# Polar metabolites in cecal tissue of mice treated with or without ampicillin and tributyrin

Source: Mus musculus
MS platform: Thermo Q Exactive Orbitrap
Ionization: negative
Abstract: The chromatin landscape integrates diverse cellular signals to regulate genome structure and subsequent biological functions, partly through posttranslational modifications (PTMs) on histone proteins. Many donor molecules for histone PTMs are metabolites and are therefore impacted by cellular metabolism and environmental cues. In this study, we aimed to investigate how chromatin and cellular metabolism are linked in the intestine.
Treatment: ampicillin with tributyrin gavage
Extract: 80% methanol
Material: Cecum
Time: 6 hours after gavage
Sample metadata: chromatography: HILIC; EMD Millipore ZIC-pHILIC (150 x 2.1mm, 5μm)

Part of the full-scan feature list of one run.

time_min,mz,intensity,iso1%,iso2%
11.72,128.960,1.8e5,-,-
11.72,146.961,1.8e5,-,-
11.72,186.114,1.4e5,13,-
11.72,130.984,8.6e4,-,-
11.72,287.088,7.7e4,-,-
11.72,142.051,7.4e4,-,-
11.72,133.051,5.2e4,-,-
11.76,122.025,1.9e5,-,-
11.76,254.015,1.7e5,-,-
11.76,126.031,1.5e5,-,-
11.76,226.966,9.3e4,-,-
11.76,187.109,6.2e4,-,-
11.76,114.989,5.4e4,-,-
11.76,288.936,4.2e4,-,-
11.76,156.067,4.2e4,-,-
11.76,135.051,3.8e4,-,-
11.79,112.023,3.3e5,-,-
11.79,116.035,2.9e5,4,-
11.79,242.944,8.9e4,-,-
11.79,241.083,6.8e4,-,-
11.79,135.031,4.2e4,-,-
11.79,338.073,4.1e4,-,-
11.79,142.026,3.8e4,-,-
11.82,144.030,1.9e5,-,-
11.82,126.020,1.6e5,-,-
11.82,74.025,9.0e4,-,-
11.82,188.093,8.2e4,-,-
11.82,114.020,7.3e4,-,-
11.82,236.005,6.2e4,-,-
11.82,104.035,5.1e4,-,-
11.82,139.007,3.9e4,-,-
11.82,84.046,3.8e4,-,-
11.85,98.025,1.8e5,-,-
11.85,206.046,1.2e5,-,-
11.85,97.004,7.9e4,-,-
11.85,118.966,6.9e4,-,-
11.85,117.056,5.2e4,-,-
11.89,119.035,3.4e5,-,-
11.89,114.031,1.1e5,-,-
11.89,225.024,9.9e4,-,-
11.89,195.044,5.9e4,-,-
11.89,595.131,6.2e4,28,9
11.92,293.012,3.6e4,-,-
11.95,165.034,6.6e4,-,-
11.95,176.002,6.0e4,-,-
11.95,317.018,4.6e4,-,-
11.95,123.009,3.6e4,-,-
11.98,106.041,3.4e5,-,-
11.98,102.020,2.2e5,-,-
11.98,158.082,4.5e4,-,-
11.98,192.979,4.5e4,-,-
11.98,149.995,3.7e4,-,-
12.01,171.066,5.8e4,-,-
12.01,307.070,3.6e4,-,-
12.05,161.009,1.4e5,-,-
12.05,203.067,1.1e5,-,-
12.08,221.973,5.1e4,-,-
12.09,546.253,7.9e4,24,5
12.11,107.036,6.2e4,-,-
12.11,148.044,3.6e4,-,-
12.12,563.141,1.3e5,32,6
12.14,339.110,3.8e5,-,-
12.14,190.094,2.2e5,-,-
12.14,248.054,1.8e5,14,-
12.14,362.146,1.8e5,20,-
12.14,217.048,1.1e5,-,-
12.14,122.976,9.0e4,-,-
12.14,221.067,8.8e4,-,-
12.14,264.028,7.6e4,16,-
12.14,219.045,4.6e4,-,-
12.14,137.987,4.6e4,-,-
12.18,256.094,9.7e4,-,-
12.18,310.089,6.9e4,-,-
12.18,112.999,5.4e4,-,-
12.18,207.068,4.6e4,-,-
12.18,285.045,3.6e4,-,-
12.18,565.121,9.4e4,26,6
12.21,322.123,2.9e5,23,-
12.21,59.014,2.3e5,-,-
12.21,253.093,5.1e4,-,-
12.21,443.158,3.9e4,-,-
12.27,244.067,7.9e4,-,-
12.27,299.098,6.8e4,-,-
12.27,89.941,6.0e4,-,-
12.27,340.114,4.7e4,-,-
12.27,125.900,4.2e4,-,-
12.30,338.114,9.6e4,-,-
12.30,93.046,8.7e4,-,-
12.30,116.935,4.4e4,-,-
12.34,59.014,2.2e5,-,-
12.34,226.966,8.1e4,-,-
12.34,215.067,7.2e4,-,-
12.34,131.071,4.2e4,-,-
12.37,158.046,2.2e5,7,-
12.37,331.125,1.0e5,-,-
12.37,369.121,7.1e4,-,-
12.37,193.035,5.1e4,-,-
12.40,305.070,1.5e5,12,-
12.40,72.998,1.1e5,-,-
12.40,341.072,8.2e4,20,-
12.40,233.078,6.9e4,-,-
12.43,241.108,4.4e4,-,-
12.47,122.025,1.8e5,-,-
12.47,123.902,1.2e5,-,-
12.47,125.900,4.0e4,-,-
12.47,836.151,1.0e5,30,13
12.50,193.072,2.8e5,-,-
12.50,173.093,2.1e5,8,-
12.50,122.976,6.8e4,-,-
12.50,112.017,5.7e4,-,-
12.50,224.078,4.8e4,-,-
12.50,148.044,3.7e4,-,-
12.53,182.046,1.7e5,9,-
12.53,173.057,6.5e4,-,-
12.56,107.036,1.6e5,-,-
12.56,68.014,6.1e4,-,-
12.56,110.036,5.9e4,-,-
12.56,92.026,5.8e4,-,-
12.56,99.020,4.6e4,-,-
12.56,168.078,4.3e4,-,-
12.60,172.098,1.1e5,11,-
12.63,81.046,5.3e4,-,-
12.63,220.983,4.4e4,-,-
12.63,171.078,3.8e4,-,-
12.66,72.999,9.6e4,-,-
12.66,217.108,6.8e4,-,-
12.66,249.007,4.6e4,-,-
12.69,128.960,1.7e5,-,-
12.69,197.013,9.5e4,-,-
12.69,368.094,5.9e4,-,-
12.69,236.005,5.2e4,-,-
12.69,376.118,4.6e4,-,-
12.69,189.004,4.0e4,-,-
12.73,239.077,1.8e5,-,-
12.73,98.025,1.3e5,-,-
12.73,302.073,6.3e4,-,-
12.76,163.061,1.3e5,-,-
12.76,638.162,5.4e4,26,6
12.79,187.098,3.6e5,-,-
12.79,187.036,1.5e5,-,-
12.79,206.082,1.5e5,14,-
12.79,215.033,5.5e4,-,-
12.79,242.052,4.2e4,-,-
12.80,447.115,5.9e4,-,-
12.82,113.024,3.7e5,6,-
12.82,114.936,6.2e4,-,-
12.82,427.126,4.0e4,-,-
12.83,442.127,9.9e4,16,3
12.83,514.262,5.0e4,21,5
12.83,458.101,4.0e4,19,11
12.86,420.145,2.1e5,22,-
12.86,143.035,1.8e5,7,-
12.86,293.069,4.1e4,-,-
12.86,563.141,5.3e4,29,7
12.86,466.205,3.9e4,22,-
12.89,132.030,2.0e5,-,-
12.89,219.051,1.2e5,-,-
12.89,370.088,3.9e4,-,-
12.89,677.248,6.1e4,33,10
12.89,699.231,3.6e4,32,-
12.92,274.177,1.1e5,15,-
12.92,205.083,6.5e4,-,-
12.92,78.959,6.3e4,-,-
12.92,222.041,4.1e4,-,-
12.92,535.110,8.2e4,29,-
12.92,627.193,7.6e4,20,6
12.92,454.241,5.7e4,22,-
12.92,643.166,4.2e4,21,11
12.95,191.056,1.7e5,-,-
12.95,201.088,4.2e4,-,-
12.95,472.150,5.6e4,24,-
12.95,832.303,5.5e4,27,9
12.98,177.040,2.7e5,-,-
12.98,344.102,6.2e4,-,-
12.98,239.092,4.3e4,-,-
12.99,816.307,2.1e5,29,8
12.99,712.256,4.6e4,26,7
13.01,171.006,2.9e5,-,-
13.01,164.039,2.8e5,-,-
13.01,155.002,9.0e4,-,-
13.01,318.096,7.3e4,-,-
13.01,211.083,4.2e4,-,-
13.04,145.062,1.2e5,-,-
13.04,78.959,9.7e4,-,-
13.04,175.072,6.1e4,-,-
13.04,256.095,5.0e4,-,-
13.04,328.097,3.9e4,-,-
13.05,644.268,3.6e5,25,5
13.05,690.274,4.8e4,25,7
13.07,225.062,3.4e5,-,-
13.07,310.126,1.9e5,12,-
13.07,226.049,9.1e4,-,-
13.07,230.020,8.3e4,-,-
13.07,245.043,6.9e4,-,-
13.07,189.041,3.8e4,-,-
13.07,212.023,3.8e4,-,-
13.08,775.338,2.2e5,28,8
13.10,72.998,1.6e5,-,-
13.10,197.022,5.2e4,-,-
13.10,227.023,3.6e4,-,-
